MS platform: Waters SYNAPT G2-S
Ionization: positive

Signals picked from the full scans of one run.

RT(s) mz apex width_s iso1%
272 102.954 1.2e2 3 -
273 218.105 2.3e2 1 -
273 201.884 2.0e2 3 -
273 165.910 1.8e2 8 -
273 207.983 1.7e2 6 -
273 71.929 1.6e2 3 -
273 150.914 1.0e2 4 -
273 137.963 3.6e2 1 -
273 236.935 3.1e2 1 -
273 143.958 2.2e2 4 -
273 410.023 1.3e2 5 -
273 90.976 1.0e2 4 -
273 407.960 1.0e2 5 -
274 214.916 3.5e2 5 -
274 182.959 2.5e2 7 -
274 194.952 1.3e2 4 -
274 230.889 3.9e2 5 -
274 140.958 2.4e2 3 -
274 138.970 1.5e2 11 -
274 249.871 1.2e2 5 -
274 105.033 1.2e2 6 -
274 193.905 1.1e2 10 -
276 131.929 2.1e2 7 -
276 161.095 1.5e2 10 -
276 179.988 1.4e2 6 -
276 260.934 1.1e2 5 -
276 290.433 9.8e1 5 -
276 156.961 3.6e2 9 -
276 305.950 2.4e2 5 -
276 98.969 2.3e2 6 -
276 199.178 1.6e2 7 -
276 281.095 1.2e2 7 -
276 347.815 1.1e2 6 -
276 191.937 3.4e2 4 -
276 171.148 2.8e2 3 -
276 236.937 2.4e2 4 -
276 141.935 8.9e1 2 -
277 70.941 1.3e2 4 -
277 138.989 1.3e2 2 -
277 112.050 1.0e2 6 -
